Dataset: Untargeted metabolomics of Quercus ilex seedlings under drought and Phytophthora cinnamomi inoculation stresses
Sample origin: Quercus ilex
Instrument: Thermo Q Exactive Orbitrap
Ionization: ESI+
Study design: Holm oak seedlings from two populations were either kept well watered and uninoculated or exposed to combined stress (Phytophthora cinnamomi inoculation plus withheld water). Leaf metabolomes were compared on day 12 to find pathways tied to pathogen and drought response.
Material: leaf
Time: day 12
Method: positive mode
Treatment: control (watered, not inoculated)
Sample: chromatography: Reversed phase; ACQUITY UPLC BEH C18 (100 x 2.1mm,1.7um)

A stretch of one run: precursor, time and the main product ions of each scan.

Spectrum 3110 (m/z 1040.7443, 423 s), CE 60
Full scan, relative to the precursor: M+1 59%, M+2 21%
[260.1808, 1 / 260.3049, 1 / 1022.7311, 1 / 1023.7386, 1 / 1038.7257, 1 / 1040.7449, 100]

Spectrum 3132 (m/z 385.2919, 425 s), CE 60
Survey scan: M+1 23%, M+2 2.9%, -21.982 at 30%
[96.3223, 2 / 385.2922, 100]

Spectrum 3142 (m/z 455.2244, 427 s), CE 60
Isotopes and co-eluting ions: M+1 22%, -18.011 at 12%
[69.9384, 2 / 70.9259, 3 / 71.9006, 2 / 91.0541, 5 / 182.9556, 3 / 281.2434, 3 / 301.0895, 4 / 303.1057, 16 / 404.2714, 3 / 455.2290, 100]

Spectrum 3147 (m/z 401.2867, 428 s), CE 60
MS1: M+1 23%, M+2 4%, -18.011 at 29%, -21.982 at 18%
[81.0700, 1 / 91.0543, 1 / 91.9149, 1 / 102.9119, 1 / 105.0694, 1 / 130.0726, 1 / 211.0348, 1 / 270.2623, 1 / 279.0996, 1 / 308.8632, 1 / 330.1069, 1 / 401.2869, 100]

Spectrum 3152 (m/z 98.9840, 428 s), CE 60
[62.9630, 1 / 80.9735, 2 / 98.9841, 100]

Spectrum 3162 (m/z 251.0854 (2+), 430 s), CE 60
[56.9649, 28 / 67.0542, 4 / 69.0698, 100 / 81.0698, 16 / 84.9596, 4 / 98.9752, 80 / 110.9752, 53 / 116.9858, 21 / 123.1167, 13 / 128.9858, 32 / 143.0015, 7 / 146.9963, 7 / 151.1117, 10 / 158.9964, 4 / 161.0121, 4 / 170.9963, 16 / 189.0070, 6 / 231.0174, 19 / 249.0280, 42 / 291.0387, 5]

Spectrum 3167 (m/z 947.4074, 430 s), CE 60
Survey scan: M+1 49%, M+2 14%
[317.0841, 68 / 318.0874, 6 / 485.1988, 100 / 486.2020, 19]

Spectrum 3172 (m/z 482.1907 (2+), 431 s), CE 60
[69.0334, 35 / 69.0698, 28 / 71.0126, 9 / 73.0283, 92 / 81.0697, 14 / 84.9596, 19 / 85.0283, 55 / 86.0315, 7 / 97.0283, 41 / 98.9752, 100 / 110.9752, 38 / 115.0389, 22 / 116.9858, 27 / 123.1167, 22 / 124.1200, 8 / 124.9908, 13 / 127.0387, 10 / 128.9857, 27 / 133.0494, 14 / 143.0014, 26 / 145.0494, 10 / 146.9962, 7 / 151.1118, 15 / 158.9964, 27 / 161.0119, 13 / 170.9962, 14 / 177.0067, 11 / 185.0118, 10 / 189.0070, 8 / 201.0067, 11 / 219.0176, 18 / 231.0172, 10 / 249.0278, 16 / 291.0388, 8 / 333.0487, 13 / 413.1474, 7]

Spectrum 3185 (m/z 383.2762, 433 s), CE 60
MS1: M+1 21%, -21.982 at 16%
[114.0911, 1 / 241.1553, 1 / 336.9773, 1 / 353.2669, 2 / 383.2765, 100]

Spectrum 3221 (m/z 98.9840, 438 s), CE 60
[62.9629, 1 / 80.9735, 2 / 98.9841, 100]

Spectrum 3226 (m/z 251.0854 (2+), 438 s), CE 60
[56.9626, 7 / 56.9650, 40 / 59.0493, 19 / 60.6906, 8 / 67.0543, 16 / 69.0698, 88 / 69.7637, 8 / 73.6562, 7 / 79.0542, 16 / 79.7558, 8 / 81.0698, 29 / 81.2910, 8 / 91.0543, 21 / 91.4480, 12 / 93.0695, 10 / 95.0486, 10 / 95.0856, 22 / 98.9753, 100 / 105.0447, 18 / 105.0701, 28 / 110.9751, 13 / 111.3430, 9 / 116.9862, 19 / 119.0855, 11 / 123.1168, 18 / 133.1013, 10 / 143.0019, 11 / 145.1005, 10 / 151.1123, 10 / 158.9976, 12 / 160.5909, 10 / 161.0112, 9 / 170.9973, 11 / 212.7024, 10 / 219.0173, 12 / 249.0286, 25]

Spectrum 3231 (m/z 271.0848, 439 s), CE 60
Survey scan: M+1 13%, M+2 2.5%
[56.9649, 26 / 69.0698, 4 / 84.9596, 100 / 102.9702, 14 / 225.0796, 5]

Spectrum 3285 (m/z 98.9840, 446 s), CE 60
[62.9630, 1 / 80.9734, 2 / 98.9841, 100]

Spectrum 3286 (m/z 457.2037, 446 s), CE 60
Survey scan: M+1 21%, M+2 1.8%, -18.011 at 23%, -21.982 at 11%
[58.0467, 1 / 67.0541, 1 / 79.0544, 2 / 91.0541, 1 / 373.1185, 1 / 388.1337, 3 / 457.2030, 100]

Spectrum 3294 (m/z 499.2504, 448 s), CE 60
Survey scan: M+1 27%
[66.9325, 1 / 67.0541, 1 / 81.0696, 2 / 82.9286, 1 / 90.1114, 1 / 93.0698, 2 / 106.0305, 1 / 207.1319, 1 / 331.1006, 3 / 499.2557, 100]

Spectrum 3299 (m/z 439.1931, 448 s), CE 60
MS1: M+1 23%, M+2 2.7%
[165.9480, 1 / 174.9186, 1 / 330.3350, 2 / 372.1396, 4 / 439.1889, 100]

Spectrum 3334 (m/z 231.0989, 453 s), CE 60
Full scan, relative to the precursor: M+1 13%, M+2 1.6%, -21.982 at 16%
[64.9958, 13 / 69.0701, 19 / 70.9979, 12 / 79.0330, 15 / 87.9122, 14 / 99.0975, 18 / 102.9497, 14 / 138.9645, 36 / 156.9747, 100 / 174.9851, 50 / 178.9868, 17 / 184.9691, 33]

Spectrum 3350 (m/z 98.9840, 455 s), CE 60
[62.9629, 1 / 80.9735, 2 / 98.9841, 100]

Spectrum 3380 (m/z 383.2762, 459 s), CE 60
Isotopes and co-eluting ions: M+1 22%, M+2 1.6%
[169.0834, 1 / 255.1558, 1 / 383.2766, 100]

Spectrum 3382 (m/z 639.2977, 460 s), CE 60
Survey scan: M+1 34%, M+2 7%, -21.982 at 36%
[207.0994, 6 / 311.1461, 5 / 393.1881, 10 / 437.1773, 5 / 455.1884, 100 / 456.1917, 14 / 473.1995, 5 / 639.2982, 18]

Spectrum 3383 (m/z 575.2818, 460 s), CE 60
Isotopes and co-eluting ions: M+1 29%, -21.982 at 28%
[63.9168, 3 / 63.9207, 3 / 64.0289, 1 / 64.0316, 1 / 81.0697, 1 / 104.9835, 1 / 135.9844, 1 / 143.8190, 1 / 154.8802, 1 / 391.1715, 1 / 486.6649, 1 / 490.2170, 1 / 575.2823, 100]

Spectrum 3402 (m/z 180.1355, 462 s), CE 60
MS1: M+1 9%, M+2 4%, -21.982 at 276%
[56.9649, 19 / 84.9596, 100 / 102.9702, 12]

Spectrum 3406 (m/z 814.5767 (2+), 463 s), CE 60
[203.7033, 1 / 203.7658, 2 / 515.5305, 1 / 570.3964, 1 / 588.4084, 8 / 589.4147, 3 / 701.4925, 3 / 702.4963, 2 / 757.5003, 1 / 814.5772, 100 / 816.0794, 5 / 925.4008, 1 / 927.6609, 3 / 928.6572, 2 / 1023.7208, 1 / 1040.7388, 7 / 1041.7531, 6 / 1042.7528, 1 / 1538.9065, 1 / 1606.1724, 8 / 1607.1663, 12 / 1608.1600, 4]

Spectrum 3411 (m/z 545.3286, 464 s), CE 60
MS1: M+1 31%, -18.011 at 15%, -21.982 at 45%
[81.0698, 3 / 127.8856, 2 / 317.2361, 3 / 342.7921, 3 / 374.7601, 3 / 397.4330, 3 / 515.3095, 4 / 545.3293, 100]

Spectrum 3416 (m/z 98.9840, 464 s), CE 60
[62.9630, 1 / 80.9735, 2 / 98.9841, 100]

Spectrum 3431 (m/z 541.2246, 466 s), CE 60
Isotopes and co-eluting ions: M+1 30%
[63.9792, 1 / 91.0540, 2 / 118.1191, 1 / 119.0184, 2 / 213.0722, 3 / 250.8649, 2 / 280.3192, 1 / 315.1022, 2 / 351.1395, 1 / 357.1151, 2 / 369.1473, 2 / 373.1098, 11 / 375.1255, 20 / 376.1261, 2 / 379.2412, 3 / 411.1626, 2 / 481.2020, 3 / 500.2459, 1 / 541.2212, 100]

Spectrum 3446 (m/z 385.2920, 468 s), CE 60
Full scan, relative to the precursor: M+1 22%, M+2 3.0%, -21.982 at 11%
[96.3223, 2 / 385.2923, 100]

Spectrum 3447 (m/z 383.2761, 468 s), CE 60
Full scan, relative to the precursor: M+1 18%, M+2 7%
[67.0542, 1 / 79.0542, 1 / 91.0539, 1 / 93.9838, 1 / 105.0697, 1 / 108.1271, 1 / 108.9920, 1 / 309.7147, 1 / 341.3670, 1 / 383.2767, 100]

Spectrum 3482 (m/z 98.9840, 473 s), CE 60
[62.9629, 1 / 80.9735, 2 / 98.9841, 100]

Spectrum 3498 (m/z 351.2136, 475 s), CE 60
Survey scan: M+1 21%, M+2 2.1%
[51.0402, 4 / 56.9647, 3 / 91.0541, 4 / 97.8734, 4 / 101.0596, 5 / 105.0701, 5 / 215.0516, 11 / 351.2139, 100]
